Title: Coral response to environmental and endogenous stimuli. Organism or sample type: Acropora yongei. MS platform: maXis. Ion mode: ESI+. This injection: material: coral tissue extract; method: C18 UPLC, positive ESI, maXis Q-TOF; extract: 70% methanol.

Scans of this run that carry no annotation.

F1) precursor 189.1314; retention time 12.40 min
m/z & rel_int (%) \\
105.069 & 11 \\
115.054 & 14 \\
133.089 & 8 \\
134.096 & 100 \\
135.103 & 15 \\
149.121 & 65 \\
150.130 & 12 \\
159.100 & 11 \\
160.106 & 15 \\
172.115 & 10 \\
173.106 & 13 \\
174.102 & 11 \\
175.133 & 11 \\
189.135 & 15 \\

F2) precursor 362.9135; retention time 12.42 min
m/z & rel_int (%) \\
90.976 & 63 \\
102.118 & 10 \\
150.123 & 12 \\
158.962 & 100 \\
159.960 & 14 \\
178.090 & 20 \\
179.143 & 16 \\
183.005 & 14 \\
226.947 & 17 \\
229.009 & 18 \\
230.058 & 25 \\
231.065 & 11 \\
232.055 & 29 \\
233.048 & 18 \\
240.041 & 8 \\
242.046 & 18 \\
243.060 & 13 \\
254.060 & 11 \\
344.239 & 17 \\
361.214 & 20 \\
361.251 & 18 \\

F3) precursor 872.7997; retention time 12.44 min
m/z & rel_int (%) \\
136.113 & 10 \\
158.965 & 12 \\
226.951 & 100 \\
227.963 & 13 \\
229.095 & 11 \\
235.129 & 11 \\
249.144 & 12 \\
259.198 & 9 \\
294.935 & 12 \\
326.868 & 10 \\
362.925 & 36 \\
395.897 & 10 \\
430.914 & 51 \\
447.903 & 12 \\
472.923 & 11 \\
498.899 & 21 \\
535.854 & 10 \\
566.873 & 20 \\
605.871 & 10 \\
608.878 & 10 \\
634.867 & 14 \\
650.837 & 10 \\
668.980 & 13 \\
702.878 & 17 \\
770.841 & 21 \\
776.869 & 10 \\
838.899 & 10 \\
839.839 & 10 \\

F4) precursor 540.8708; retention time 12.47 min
m/z & rel_int (%) \\
129.990 & 43 \\
133.980 & 15 \\
135.007 & 21 \\
148.003 & 13 \\
158.966 & 30 \\
174.934 & 15 \\
197.976 & 16 \\
198.962 & 19 \\
200.955 & 100 \\
201.956 & 14 \\
216.929 & 17 \\
226.955 & 36 \\
232.901 & 14 \\
243.941 & 13 \\
244.952 & 20 \\
255.158 & 15 \\
265.963 & 11 \\
267.973 & 13 \\
268.971 & 13 \\
301.082 & 17 \\
315.117 & 11 \\
339.048 & 16 \\
354.217 & 11 \\
366.906 & 16 \\
375.946 & 15 \\
407.136 & 13 \\
410.246 & 18 \\
493.268 & 12 \\

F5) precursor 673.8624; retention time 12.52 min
m/z & rel_int (%) \\
129.989 & 17 \\
158.963 & 28 \\
197.977 & 13 \\
200.950 & 56 \\
218.909 & 11 \\
226.952 & 54 \\
243.942 & 14 \\
265.959 & 100 \\
267.966 & 15 \\
268.932 & 23 \\
294.941 & 12 \\
303.219 & 13 \\
326.893 & 14 \\
336.924 & 50 \\
352.887 & 20 \\
362.935 & 22 \\
404.916 & 14 \\
405.910 & 11 \\
430.907 & 16 \\
441.915 & 13 \\
447.908 & 12 \\
473.429 & 11 \\
499.918 & 12 \\
515.889 & 11 \\
566.889 & 12 \\
582.860 & 12 \\
582.893 & 16 \\
592.852 & 14 \\

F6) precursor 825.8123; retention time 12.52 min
m/z & rel_int (%) \\
159.966 & 15 \\
179.105 & 13 \\
226.951 & 100 \\
270.977 & 17 \\
271.017 & 15 \\
294.938 & 15 \\
362.925 & 30 \\
401.919 & 15 \\
402.941 & 17 \\
430.907 & 14 \\
472.927 & 19 \\
540.883 & 15 \\
542.944 & 12 \\
552.922 & 13 \\
553.882 & 26 \\
556.851 & 18 \\
566.885 & 23 \\
605.905 & 13 \\
610.956 & 13 \\
624.835 & 34 \\
673.897 & 19 \\
692.840 & 18 \\
702.877 & 22 \\
744.853 & 13 \\
755.649 & 13 \\
761.817 & 15 \\
805.788 & 15 \\
823.716 & 14 \\

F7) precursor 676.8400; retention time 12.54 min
m/z & rel_int (%) \\
181.091 & 26 \\
200.948 & 28 \\
216.923 & 19 \\
226.948 & 66 \\
265.959 & 55 \\
270.974 & 14 \\
281.035 & 14 \\
294.943 & 19 \\
333.939 & 16 \\
336.922 & 69 \\
339.016 & 14 \\
362.919 & 30 \\
363.928 & 15 \\
382.952 & 17 \\
401.917 & 15 \\
404.913 & 100 \\
407.318 & 16 \\
430.907 & 24 \\
447.896 & 36 \\
449.333 & 18 \\
469.923 & 29 \\
472.901 & 61 \\
474.934 & 15 \\
498.920 & 17 \\
513.007 & 15 \\
566.878 & 15 \\
612.401 & 16 \\
652.887 & 17 \\

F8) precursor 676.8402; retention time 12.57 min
m/z & rel_int (%) \\
129.988 & 16 \\
158.959 & 19 \\
200.957 & 14 \\
201.958 & 14 \\
226.950 & 44 \\
265.961 & 65 \\
268.954 & 18 \\
270.973 & 29 \\
312.908 & 15 \\
336.924 & 100 \\
362.923 & 17 \\
363.929 & 16 \\
379.918 & 16 \\
401.934 & 26 \\
404.919 & 46 \\
430.916 & 25 \\
469.924 & 32 \\
470.921 & 22 \\
471.189 & 18 \\
472.853 & 16 \\
472.896 & 16 \\
474.915 & 17 \\
476.161 & 18 \\
514.859 & 21 \\
582.881 & 14 \\
642.420 & 14 \\
651.864 & 16 \\
659.680 & 17 \\

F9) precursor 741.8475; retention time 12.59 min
m/z & rel_int (%) \\
158.961 & 41 \\
200.951 & 29 \\
226.950 & 100 \\
262.876 & 15 \\
265.958 & 26 \\
266.961 & 15 \\
268.932 & 12 \\
270.977 & 12 \\
294.935 & 16 \\
333.959 & 14 \\
336.922 & 22 \\
337.930 & 15 \\
339.951 & 14 \\
362.923 & 24 \\
401.934 & 38 \\
404.913 & 25 \\
423.884 & 18 \\
430.903 & 14 \\
446.892 & 12 \\
447.904 & 14 \\
472.896 & 42 \\
473.880 & 13 \\
504.991 & 14 \\
515.872 & 16 \\
570.862 & 12 \\
579.919 & 17 \\
641.146 & 12 \\
728.814 & 12 \\

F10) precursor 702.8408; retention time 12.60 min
m/z & rel_int (%) \\
158.964 & 10 \\
160.962 & 3 \\
161.976 & 3 \\
226.951 & 62 \\
227.956 & 4 \\
228.950 & 4 \\
242.916 & 3 \\
294.940 & 18 \\
295.948 & 3 \\
302.205 & 3 \\
319.118 & 4 \\
335.134 & 3 \\
348.300 & 4 \\
351.174 & 3 \\
362.926 & 77 \\
363.930 & 7 \\
401.948 & 3 \\
430.912 & 100 \\
431.920 & 10 \\
432.908 & 8 \\
498.904 & 21 \\
499.908 & 6 \\
566.888 & 18 \\
567.888 & 6 \\
578.458 & 3 \\
623.864 & 3 \\
634.873 & 10 \\
700.369 & 3 \\

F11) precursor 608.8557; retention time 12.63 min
m/z & rel_int (%) \\
129.988 & 31 \\
134.998 & 16 \\
140.954 & 12 \\
158.961 & 21 \\
176.991 & 16 \\
197.975 & 14 \\
200.952 & 100 \\
201.954 & 12 \\
202.955 & 11 \\
226.952 & 39 \\
227.959 & 15 \\
242.926 & 28 \\
265.960 & 32 \\
266.961 & 17 \\
270.990 & 13 \\
311.043 & 12 \\
311.935 & 12 \\
336.930 & 19 \\
350.954 & 12 \\
352.903 & 14 \\
362.930 & 14 \\
378.915 & 12 \\
404.911 & 13 \\
446.907 & 14 \\
476.184 & 12 \\
511.020 & 16 \\
570.859 & 17 \\
607.333 & 12 \\

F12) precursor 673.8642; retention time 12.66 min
m/z & rel_int (%) \\
90.974 & 12 \\
129.992 & 13 \\
158.963 & 22 \\
200.952 & 67 \\
226.951 & 100 \\
242.925 & 14 \\
265.962 & 75 \\
268.962 & 11 \\
294.937 & 12 \\
295.183 & 17 \\
334.033 & 13 \\
334.965 & 12 \\
336.923 & 16 \\
362.922 & 13 \\
364.923 & 14 \\
401.937 & 30 \\
404.903 & 12 \\
408.158 & 14 \\
430.911 & 34 \\
430.942 & 11 \\
436.845 & 13 \\
445.003 & 12 \\
479.261 & 12 \\
502.862 & 11 \\
540.872 & 14 \\
591.162 & 11 \\
622.754 & 14 \\
671.519 & 10 \\

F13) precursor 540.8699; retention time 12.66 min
m/z & rel_int (%) \\
129.985 & 28 \\
130.990 & 16 \\
132.988 & 12 \\
158.963 & 23 \\
176.950 & 12 \\
197.978 & 17 \\
200.952 & 100 \\
201.953 & 13 \\
202.959 & 15 \\
211.206 & 11 \\
222.981 & 19 \\
226.949 & 11 \\
227.951 & 13 \\
228.994 & 14 \\
242.930 & 13 \\
265.958 & 21 \\
268.959 & 15 \\
270.970 & 13 \\
282.283 & 11 \\
287.085 & 12 \\
301.183 & 14 \\
310.181 & 16 \\
334.954 & 12 \\
336.087 & 12 \\
336.930 & 12 \\
345.145 & 12 \\
409.204 & 16 \\
472.900 & 12 \\

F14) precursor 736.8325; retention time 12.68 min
m/z & rel_int (%) \\
132.993 & 12 \\
158.963 & 33 \\
200.948 & 10 \\
226.953 & 100 \\
227.951 & 10 \\
265.965 & 8 \\
268.979 & 10 \\
362.925 & 32 \\
364.179 & 10 \\
393.287 & 10 \\
394.873 & 9 \\
420.995 & 9 \\
430.923 & 27 \\
431.915 & 11 \\
437.183 & 8 \\
437.225 & 11 \\
464.962 & 8 \\
498.792 & 11 \\
498.909 & 21 \\
530.858 & 10 \\
566.885 & 16 \\
573.019 & 8 \\
583.876 & 9 \\
601.207 & 9 \\
634.900 & 15 \\
702.865 & 29 \\
711.504 & 8 \\
734.346 & 10 \\

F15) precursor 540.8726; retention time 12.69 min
m/z & rel_int (%) \\
129.985 & 10 \\
132.987 & 13 \\
135.004 & 7 \\
158.963 & 17 \\
174.949 & 14 \\
197.080 & 13 \\
197.977 & 14 \\
200.953 & 100 \\
201.205 & 6 \\
204.969 & 10 \\
226.954 & 35 \\
227.072 & 9 \\
235.097 & 16 \\
244.932 & 11 \\
255.121 & 19 \\
265.965 & 30 \\
270.971 & 7 \\
283.284 & 19 \\
297.067 & 13 \\
307.936 & 14 \\
311.178 & 10 \\
324.152 & 14 \\
336.933 & 12 \\
377.864 & 17 \\
404.904 & 12 \\

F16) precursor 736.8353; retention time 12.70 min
m/z & rel_int (%) \\
158.966 & 35 \\
226.952 & 100 \\
227.950 & 24 \\
242.939 & 10 \\
265.966 & 13 \\
294.951 & 10 \\
362.928 & 89 \\
364.935 & 10 \\
430.918 & 47 \\
431.916 & 18 \\
432.928 & 17 \\
437.191 & 10 \\
462.883 & 13 \\
468.890 & 16 \\
472.917 & 10 \\
498.902 & 17 \\
531.871 & 13 \\
558.777 & 10 \\
558.862 & 15 \\
559.865 & 10 \\
566.901 & 18 \\
634.876 & 19 \\
635.864 & 13 \\
638.793 & 11 \\
668.176 & 13 \\
668.855 & 10 \\
702.883 & 14 \\
733.510 & 11 \\

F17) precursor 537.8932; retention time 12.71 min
m/z & rel_int (%) \\
129.989 & 81 \\
158.965 & 85 \\
197.978 & 17 \\
200.953 & 43 \\
201.968 & 14 \\
226.951 & 100 \\
264.931 & 12 \\
265.960 & 49 \\
267.050 & 10 \\
331.122 & 20 \\
332.249 & 13 \\
363.158 & 11 \\
383.205 & 17 \\
402.001 & 14 \\
467.196 & 6 \\
481.337 & 17 \\
497.268 & 9 \\
500.144 & 14 \\
522.322 & 15 \\
535.319 & 9 \\

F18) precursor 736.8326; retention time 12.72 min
m/z & rel_int (%) \\
158.961 & 41 \\
173.081 & 12 \\
175.200 & 14 \\
226.949 & 100 \\
227.949 & 10 \\
265.964 & 15 \\
294.942 & 25 \\
352.902 & 11 \\
362.921 & 29 \\
363.954 & 11 \\
409.076 & 9 \\
420.926 & 11 \\
430.912 & 52 \\
466.218 & 11 \\
498.889 & 45 \\
499.915 & 11 \\
500.924 & 9 \\
507.175 & 15 \\
530.858 & 9 \\
537.911 & 9 \\
566.885 & 12 \\
568.896 & 8 \\
573.833 & 10 \\
597.864 & 10 \\
625.843 & 9 \\
634.887 & 28 \\
692.835 & 10 \\
702.859 & 17 \\

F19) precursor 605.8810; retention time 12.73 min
m/z & rel_int (%) \\
107.964 & 13 \\
129.986 & 16 \\
149.939 & 13 \\
158.963 & 40 \\
175.955 & 15 \\
197.972 & 26 \\
198.965 & 11 \\
199.983 & 11 \\
200.951 & 69 \\
216.915 & 12 \\
226.951 & 35 \\
265.960 & 100 \\
266.957 & 13 \\
268.935 & 11 \\
282.318 & 11 \\
283.078 & 12 \\
315.183 & 12 \\
321.240 & 15 \\
336.924 & 25 \\
355.940 & 13 \\
368.882 & 13 \\
376.191 & 13 \\
378.914 & 10 \\
404.913 & 11 \\
471.227 & 12 \\
543.250 & 11 \\
543.427 & 11 \\
603.380 & 15 \\

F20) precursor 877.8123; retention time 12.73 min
m/z & rel_int (%) \\
90.978 & 19 \\
150.129 & 16 \\
217.105 & 16 \\
226.948 & 100 \\
242.941 & 14 \\
265.961 & 14 \\
336.917 & 22 \\
362.921 & 45 \\
363.941 & 14 \\
382.182 & 14 \\
401.934 & 21 \\
404.917 & 25 \\
420.892 & 16 \\
430.917 & 56 \\
465.229 & 16 \\
469.926 & 57 \\
472.893 & 17 \\
498.900 & 20 \\
501.922 & 15 \\
537.917 & 15 \\
540.841 & 15 \\
608.858 & 21 \\
608.892 & 21 \\
634.865 & 16 \\
643.849 & 14 \\
694.822 & 15 \\
706.813 & 15 \\
741.498 & 14 \\

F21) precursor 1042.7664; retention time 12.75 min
m/z & rel_int (%) \\
158.967 & 17 \\
226.950 & 100 \\
227.952 & 20 \\
294.948 & 14 \\
362.919 & 51 \\
430.914 & 70 \\
432.908 & 14 \\
461.175 & 17 \\
498.900 & 54 \\
566.885 & 71 \\
569.877 & 16 \\
571.864 & 15 \\
634.870 & 96 \\
636.878 & 19 \\
638.389 & 16 \\
666.853 & 14 \\
668.071 & 15 \\
686.488 & 15 \\
702.858 & 60 \\
703.856 & 19 \\
704.875 & 23 \\
707.615 & 18 \\
770.841 & 72 \\
770.948 & 14 \\
828.971 & 15 \\
836.793 & 15 \\
838.849 & 14 \\
839.812 & 14 \\

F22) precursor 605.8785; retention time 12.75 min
m/z & rel_int (%) \\
129.988 & 23 \\
132.986 & 36 \\
150.133 & 12 \\
158.962 & 40 \\
197.976 & 21 \\
198.954 & 15 \\
200.950 & 93 \\
226.951 & 52 \\
228.291 & 15 \\
255.128 & 15 \\
263.194 & 14 \\
264.934 & 18 \\
265.960 & 100 \\
265.998 & 19 \\
299.198 & 23 \\
311.919 & 14 \\
334.204 & 13 \\
336.923 & 13 \\
351.104 & 16 \\
402.947 & 24 \\
406.454 & 15 \\
430.916 & 22 \\
432.936 & 16 \\
517.226 & 15 \\
568.191 & 13 \\
603.388 & 16 \\
603.534 & 13 \\
604.278 & 14 \\

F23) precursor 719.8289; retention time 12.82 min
m/z & rel_int (%) \\
158.962 & 27 \\
200.953 & 44 \\
226.949 & 100 \\
227.960 & 17 \\
243.940 & 26 \\
264.930 & 17 \\
265.967 & 34 \\
270.979 & 18 \\
310.915 & 19 \\
311.001 & 20 \\
311.935 & 15 \\
336.922 & 15 \\
337.928 & 14 \\
362.922 & 21 \\
378.909 & 29 \\
381.115 & 15 \\
395.289 & 15 \\
404.914 & 22 \\
430.911 & 40 \\
432.931 & 16 \\
434.891 & 15 \\
445.262 & 15 \\
447.892 & 14 \\
453.009 & 21 \\
465.222 & 15 \\
469.934 & 26 \\
472.901 & 36 \\
585.551 & 15 \\

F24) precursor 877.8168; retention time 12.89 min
m/z & rel_int (%) \\
158.970 & 16 \\
164.935 & 15 \\
175.040 & 12 \\
218.927 & 14 \\
226.950 & 100 \\
265.960 & 13 \\
306.893 & 12 \\
336.932 & 25 \\
352.981 & 13 \\
354.886 & 21 \\
362.926 & 23 \\
365.001 & 17 \\
401.935 & 33 \\
404.913 & 51 \\
420.894 & 12 \\
430.909 & 22 \\
443.905 & 12 \\
447.329 & 13 \\
469.922 & 39 \\
469.969 & 15 \\
472.905 & 18 \\
538.934 & 15 \\
566.885 & 12 \\
605.890 & 13 \\
676.845 & 20 \\
708.799 & 14 \\
816.786 & 13 \\
845.101 & 14 \\

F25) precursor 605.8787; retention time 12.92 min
m/z & rel_int (%) \\
158.963 & 28 \\
200.953 & 71 \\
226.953 & 47 \\
228.958 & 15 \\
239.906 & 13 \\
242.931 & 15 \\
243.947 & 18 \\
249.004 & 14 \\
265.964 & 100 \\
268.938 & 15 \\
268.966 & 14 \\
294.937 & 19 \\
301.218 & 12 \\
316.129 & 14 \\
333.955 & 15 \\
336.926 & 99 \\
337.943 & 17 \\
361.173 & 14 \\
362.922 & 14 \\
379.908 & 18 \\
394.298 & 46 \\
401.947 & 15 \\
404.917 & 13 \\
430.908 & 15 \\
441.922 & 13 \\
447.900 & 26 \\
472.891 & 13 \\
514.930 & 13 \\

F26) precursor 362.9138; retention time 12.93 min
m/z & rel_int (%) \\
90.980 & 14 \\
158.965 & 100 \\
159.082 & 5 \\
159.972 & 11 \\
176.971 & 7 \\
187.123 & 14 \\
193.085 & 5 \\
214.053 & 12 \\
226.956 & 27 \\
230.061 & 30 \\
232.058 & 19 \\
233.069 & 8 \\
240.055 & 13 \\
241.054 & 11 \\
242.050 & 9 \\
282.320 & 9 \\
302.200 & 11 \\
308.121 & 9 \\

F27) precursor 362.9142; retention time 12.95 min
m/z & rel_int (%) \\
90.976 & 14 \\
149.119 & 6 \\
158.964 & 100 \\
158.996 & 9 \\
159.966 & 10 \\
192.995 & 5 \\
212.047 & 6 \\
217.011 & 8 \\
218.153 & 8 \\
226.951 & 23 \\
230.057 & 38 \\
231.057 & 5 \\
232.057 & 47 \\
233.055 & 3 \\
233.104 & 5 \\
240.056 & 11 \\
242.052 & 6 \\
254.062 & 6 \\
268.315 & 10 \\
269.300 & 10 \\
285.073 & 5 \\
293.096 & 6 \\
305.135 & 5 \\
346.190 & 4 \\
347.168 & 6 \\
359.973 & 8 \\
361.008 & 5 \\
361.231 & 9 \\

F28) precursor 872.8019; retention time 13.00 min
m/z & rel_int (%) \\
153.052 & 7 \\
158.963 & 9 \\
226.949 & 100 \\
227.952 & 8 \\
249.152 & 10 \\
294.931 & 7 \\
362.920 & 21 \\
401.935 & 7 \\
430.916 & 53 \\
434.492 & 8 \\
514.900 & 9 \\
531.891 & 7 \\
537.911 & 9 \\
566.889 & 9 \\
598.936 & 10 \\
600.866 & 7 \\
608.859 & 7 \\
634.907 & 14 \\
691.517 & 8 \\
702.859 & 13 \\
741.876 & 7 \\
760.840 & 8 \\
761.575 & 9 \\
770.833 & 11 \\
807.565 & 14 \\
838.806 & 10 \\
838.829 & 13 \\
869.775 & 11 \\

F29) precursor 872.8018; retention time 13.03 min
m/z & rel_int (%) \\
158.971 & 10 \\
226.950 & 100 \\
243.933 & 9 \\
290.131 & 7 \\
294.934 & 11 \\
296.994 & 12 \\
336.138 & 8 \\
362.925 & 19 \\
430.915 & 46 \\
431.911 & 8 \\
432.919 & 10 \\
465.875 & 9 \\
498.900 & 22 \\
514.852 & 11 \\
530.902 & 7 \\
559.228 & 7 \\
566.414 & 7 \\
566.888 & 16 \\
615.577 & 10 \\
634.879 & 10 \\
635.884 & 9 \\
651.865 & 8 \\
702.862 & 18 \\
703.841 & 7 \\
762.814 & 7 \\
770.860 & 9 \\
804.945 & 8 \\
838.848 & 15 \\

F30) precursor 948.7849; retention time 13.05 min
m/z & rel_int (%) \\
158.959 & 13 \\
200.948 & 14 \\
226.954 & 100 \\
227.960 & 17 \\
242.924 & 28 \\
270.975 & 16 \\
362.931 & 31 \\
408.266 & 14 \\
420.880 & 14 \\
430.915 & 28 \\
432.907 & 12 \\
498.909 & 21 \\
537.898 & 15 \\
540.884 & 21 \\
566.888 & 17 \\
605.943 & 14 \\
608.873 & 34 \\
610.889 & 14 \\
634.850 & 12 \\
673.851 & 14 \\
676.868 & 40 \\
677.852 & 19 \\
677.913 & 13 \\
702.842 & 18 \\
744.839 & 20 \\
770.852 & 14 \\
812.830 & 22 \\
880.826 & 17 \\

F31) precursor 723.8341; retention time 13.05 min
m/z & rel_int (%) \\
158.964 & 37 \\
200.951 & 14 \\
226.953 & 100 \\
227.959 & 14 \\
228.945 & 12 \\
265.962 & 43 \\
270.983 & 13 \\
284.904 & 12 \\
324.987 & 13 \\
336.924 & 14 \\
337.921 & 12 \\
362.921 & 27 \\
362.946 & 23 \\
404.917 & 24 \\
430.911 & 24 \\
432.907 & 14 \\
434.884 & 13 \\
447.908 & 14 \\
449.907 & 13 \\
451.872 & 12 \\
472.901 & 24 \\
498.889 & 15 \\
540.890 & 14 \\
540.946 & 13 \\
605.893 & 13 \\
608.878 & 38 \\
634.885 & 13 \\
677.905 & 17 \\

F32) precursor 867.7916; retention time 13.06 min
m/z & rel_int (%) \\
130.996 & 15 \\
136.113 & 13 \\
158.964 & 20 \\
200.957 & 23 \\
226.951 & 100 \\
228.952 & 15 \\
331.212 & 16 \\
351.220 & 16 \\
362.931 & 40 \\
388.855 & 12 \\
420.893 & 14 \\
430.916 & 21 \\
460.919 & 13 \\
490.876 & 30 \\
498.906 & 23 \\
500.927 & 13 \\
527.894 & 13 \\
566.875 & 16 \\
566.908 & 14 \\
567.898 & 16 \\
598.851 & 34 \\
692.828 & 20 \\
726.218 & 13 \\
749.016 & 14 \\
760.841 & 16 \\
819.317 & 14 \\
829.821 & 21 \\
864.791 & 25 \\

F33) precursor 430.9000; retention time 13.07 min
m/z & rel_int (%) \\
90.983 & 11 \\
123.052 & 4 \\
158.909 & 3 \\
158.972 & 100 \\
159.007 & 5 \\
159.976 & 3 \\
160.953 & 3 \\
160.978 & 4 \\
173.091 & 3 \\
226.962 & 42 \\
227.967 & 4 \\
228.961 & 2 \\
271.161 & 4 \\
272.901 & 3 \\
314.174 & 3 \\
429.322 & 4 \\

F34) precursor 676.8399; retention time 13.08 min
m/z & rel_int (%) \\
158.972 & 49 \\
200.964 & 48 \\
226.963 & 74 \\
227.962 & 28 \\
242.941 & 36 \\
268.951 & 26 \\
290.166 & 19 \\
294.959 & 18 \\
311.931 & 18 \\
333.976 & 29 \\
336.946 & 95 \\
337.942 & 18 \\
341.203 & 21 \\
360.080 & 18 \\
378.931 & 18 \\
379.936 & 16 \\
404.938 & 100 \\
430.941 & 30 \\
469.944 & 28 \\
470.950 & 19 \\
472.929 & 57 \\
472.976 & 18 \\
473.928 & 30 \\
498.931 & 26 \\
540.924 & 29 \\
634.906 & 19 \\
636.931 & 17 \\
643.861 & 18 \\

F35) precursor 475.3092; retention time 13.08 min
m/z & rel_int (%) \\
135.015 & 20 \\
150.133 & 20 \\
158.973 & 40 \\
175.965 & 19 \\
191.043 & 22 \\
200.961 & 100 \\
201.964 & 16 \\
202.066 & 13 \\
226.963 & 36 \\
252.894 & 17 \\
265.116 & 19 \\
270.978 & 19 \\
273.151 & 21 \\
326.113 & 23 \\
332.212 & 17 \\
338.210 & 20 \\
397.740 & 12 \\
403.420 & 8 \\
417.295 & 20 \\
419.278 & 17 \\
429.355 & 19 \\
473.339 & 14 \\
473.370 & 26 \\
473.422 & 20 \\

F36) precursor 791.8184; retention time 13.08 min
m/z & rel_int (%) \\
106.957 & 9 \\
226.861 & 9 \\
226.965 & 100 \\
227.967 & 10 \\
228.962 & 10 \\
230.062 & 9 \\
299.017 & 9 \\
336.955 & 13 \\
337.171 & 10 \\
362.945 & 14 \\
380.927 & 9 \\
404.940 & 13 \\
430.936 & 27 \\
431.932 & 10 \\
448.947 & 10 \\
454.891 & 9 \\
496.256 & 8 \\
498.935 & 10 \\
540.916 & 15 \\
541.924 & 10 \\
566.928 & 10 \\
585.944 & 9 \\
592.829 & 9 \\
673.917 & 8 \\
674.377 & 9 \\
676.903 & 8 \\
724.814 & 10 \\
744.889 & 14 \\

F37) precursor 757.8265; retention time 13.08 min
m/z & rel_int (%) \\
156.072 & 17 \\
158.967 & 52 \\
200.956 & 23 \\
216.934 & 21 \\
226.965 & 100 \\
265.975 & 24 \\
294.952 & 19 \\
333.959 & 25 \\
362.946 & 36 \\
363.946 & 18 \\
420.908 & 46 \\
421.922 & 26 \\
430.935 & 62 \\
431.949 & 19 \\
469.972 & 19 \\
470.961 & 19 \\
472.916 & 28 \\
473.916 & 18 \\
488.897 & 95 \\
498.923 & 22 \\
540.912 & 39 \\
553.020 & 19 \\
556.873 & 18 \\
608.897 & 48 \\
638.881 & 18 \\
676.888 & 32 \\
692.855 & 18 \\
722.849 & 20 \\

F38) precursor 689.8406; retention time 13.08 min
m/z & rel_int (%) \\
158.970 & 32 \\
216.937 & 17 \\
226.961 & 100 \\
232.908 & 18 \\
294.945 & 15 \\
336.965 & 16 \\
352.912 & 32 \\
362.943 & 61 \\
363.962 & 16 \\
401.954 & 15 \\
401.966 & 14 \\
404.936 & 25 \\
420.902 & 16 \\
421.927 & 15 \\
430.937 & 33 \\
469.949 & 26 \\
472.929 & 38 \\
488.897 & 15 \\
489.923 & 15 \\
498.923 & 24 \\
536.927 & 14 \\
540.928 & 15 \\
555.217 & 15 \\
568.919 & 18 \\
608.912 & 35 \\
644.083 & 16 \\
676.941 & 16 \\
678.057 & 23 \\

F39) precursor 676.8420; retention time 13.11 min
m/z & rel_int (%) \\
200.982 & 44 \\
201.985 & 10 \\
226.987 & 44 \\
242.964 & 32 \\
266.021 & 11 \\
268.982 & 10 \\
271.021 & 12 \\
294.986 & 13 \\
310.959 & 9 \\
336.980 & 100 \\
337.038 & 10 \\
337.987 & 17 \\
362.989 & 24 \\
379.176 & 11 \\
402.007 & 14 \\
404.979 & 95 \\
406.993 & 10 \\
413.247 & 10 \\
430.977 & 27 \\
443.993 & 10 \\
446.954 & 14 \\
472.973 & 44 \\
473.972 & 11 \\
498.966 & 9 \\
511.963 & 13 \\
540.980 & 17 \\
566.973 & 20 \\
650.968 & 20 \\

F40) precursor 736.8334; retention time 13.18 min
m/z & rel_int (%) \\
76.087 & 6 \\
90.976 & 6 \\
158.962 & 21 \\
175.009 & 7 \\
226.952 & 100 \\
227.035 & 8 \\
227.953 & 23 \\
228.958 & 9 \\
242.931 & 7 \\
294.942 & 11 \\
302.154 & 8 \\
311.978 & 7 \\
362.929 & 48 \\
363.930 & 10 \\
364.929 & 6 \\
430.913 & 56 \\
431.921 & 11 \\
437.211 & 6 \\
498.898 & 27 \\
544.869 & 6 \\
566.890 & 23 \\
567.891 & 7 \\
609.898 & 6 \\
634.877 & 19 \\
635.898 & 7 \\
693.347 & 6 \\
702.851 & 17 \\
703.894 & 7 \\

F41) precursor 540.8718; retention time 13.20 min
m/z & rel_int (%) \\
90.980 & 7 \\
106.950 & 8 \\
135.007 & 5 \\
158.964 & 11 \\
174.936 & 9 \\
174.961 & 5 \\
200.951 & 100 \\
201.952 & 8 \\
202.989 & 5 \\
216.909 & 5 \\
226.949 & 37 \\
242.930 & 8 \\
248.933 & 5 \\
271.142 & 6 \\
277.892 & 6 \\
282.870 & 6 \\
288.920 & 6 \\
310.927 & 13 \\
311.927 & 5 \\
325.894 & 5 \\
336.915 & 6 \\
378.916 & 6 \\
430.915 & 5 \\
436.743 & 5 \\
446.887 & 5 \\
464.328 & 5 \\
504.235 & 7 \\
535.237 & 7 \\

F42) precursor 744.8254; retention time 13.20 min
m/z & rel_int (%) \\
158.962 & 18 \\
174.934 & 12 \\
200.952 & 76 \\
226.949 & 100 \\
242.925 & 13 \\
266.889 & 10 \\
269.951 & 13 \\
288.920 & 11 \\
294.940 & 10 \\
309.132 & 9 \\
309.878 & 9 \\
336.924 & 84 \\
338.925 & 19 \\
362.920 & 34 \\
363.930 & 10 \\
374.876 & 10 \\
404.913 & 56 \\
405.910 & 12 \\
406.904 & 14 \\
430.808 & 11 \\
430.917 & 15 \\
442.862 & 10 \\
472.899 & 29 \\
498.891 & 15 \\
566.879 & 36 \\
583.875 & 9 \\
715.475 & 12 \\
718.816 & 10 \\

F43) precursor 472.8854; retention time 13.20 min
m/z & rel_int (%) \\
90.972 & 9 \\
106.953 & 9 \\
128.951 & 7 \\
132.982 & 10 \\
158.964 & 42 \\
160.954 & 8 \\
168.930 & 8 \\
174.953 & 19 \\
198.952 & 8 \\
200.951 & 100 \\
201.949 & 12 \\
205.061 & 9 \\
216.903 & 9 \\
226.953 & 21 \\
227.949 & 11 \\
242.925 & 10 \\
262.915 & 6 \\
268.883 & 12 \\
290.797 & 13 \\
292.888 & 10 \\
306.883 & 7 \\
310.884 & 8 \\
310.929 & 11 \\
356.808 & 7 \\
371.163 & 8 \\
381.230 & 8 \\
401.094 & 8 \\
451.294 & 12 \\

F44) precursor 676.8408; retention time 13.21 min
m/z & rel_int (%) \\
132.960 & 12 \\
158.963 & 14 \\
191.808 & 13 \\
200.952 & 28 \\
226.950 & 68 \\
242.925 & 27 \\
311.218 & 11 \\
336.927 & 100 \\
338.952 & 15 \\
362.916 & 20 \\
392.886 & 10 \\
401.937 & 14 \\
403.953 & 10 \\
404.913 & 72 \\
406.908 & 13 \\
430.911 & 18 \\
431.928 & 11 \\
466.200 & 10 \\
472.905 & 50 \\
473.908 & 10 \\
517.907 & 11 \\
540.878 & 15 \\
540.914 & 17 \\
566.902 & 10 \\
576.841 & 11 \\
590.805 & 10 \\
650.853 & 11 \\
653.882 & 11 \\

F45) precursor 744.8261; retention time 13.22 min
m/z & rel_int (%) \\
158.963 & 47 \\
184.071 & 14 \\
200.951 & 38 \\
201.955 & 12 \\
226.951 & 100 \\
246.945 & 12 \\
265.964 & 12 \\
268.974 & 13 \\
288.915 & 13 \\
336.926 & 82 \\
358.909 & 15 \\
362.924 & 13 \\
380.916 & 14 \\
404.911 & 61 \\
408.932 & 12 \\
430.908 & 38 \\
431.911 & 14 \\
442.879 & 18 \\
446.870 & 12 \\
446.897 & 12 \\
472.898 & 45 \\
508.844 & 11 \\
576.839 & 13 \\
578.851 & 15 \\
590.829 & 12 \\
667.267 & 13 \\
702.856 & 12 \\
738.818 & 13 \\

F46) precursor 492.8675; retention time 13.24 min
m/z & rel_int (%) \\
90.982 & 7 \\
158.964 & 20 \\
159.964 & 10 \\
173.105 & 8 \\
200.956 & 7 \\
220.935 & 100 \\
220.973 & 8 \\
222.939 & 7 \\
226.954 & 19 \\
228.985 & 6 \\
231.206 & 6 \\
251.118 & 8 \\
261.890 & 8 \\
264.933 & 7 \\
277.926 & 6 \\
278.902 & 7 \\
288.922 & 56 \\
289.932 & 8 \\
300.920 & 8 \\
312.916 & 8 \\
324.864 & 6 \\
336.820 & 7 \\
359.004 & 8 \\
379.876 & 6 \\
408.800 & 7 \\
418.880 & 7 \\
456.821 & 7 \\
491.296 & 14 \\

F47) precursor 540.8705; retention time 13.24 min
m/z & rel_int (%) \\
90.977 & 15 \\
106.951 & 30 \\
132.987 & 13 \\
135.003 & 13 \\
158.962 & 24 \\
198.935 & 14 \\
200.951 & 100 \\
220.934 & 17 \\
226.951 & 51 \\
242.925 & 18 \\
270.913 & 13 \\
270.972 & 14 \\
272.961 & 19 \\
289.906 & 15 \\
314.937 & 14 \\
324.911 & 14 \\
326.930 & 14 \\
332.350 & 15 \\
334.883 & 13 \\
350.909 & 13 \\
374.866 & 13 \\
378.922 & 17 \\
380.916 & 15 \\
423.926 & 16 \\
440.896 & 14 \\
490.879 & 14 \\
509.748 & 14 \\
539.349 & 16 \\

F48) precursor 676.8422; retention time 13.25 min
m/z & rel_int (%) \\
158.958 & 20 \\
200.952 & 88 \\
220.932 & 10 \\
226.951 & 100 \\
242.926 & 11 \\
243.969 & 11 \\
244.920 & 12 \\
268.940 & 13 \\
272.955 & 13 \\
288.920 & 12 \\
304.914 & 11 \\
312.916 & 13 \\
336.923 & 32 \\
362.940 & 19 \\
378.905 & 13 \\
392.883 & 10 \\
402.894 & 14 \\
404.913 & 19 \\
406.899 & 12 \\
440.884 & 11 \\
446.901 & 10 \\
474.847 & 10 \\
478.845 & 14 \\
480.855 & 12 \\
512.885 & 13 \\
648.859 & 12 \\
656.822 & 11 \\
658.803 & 11 \\
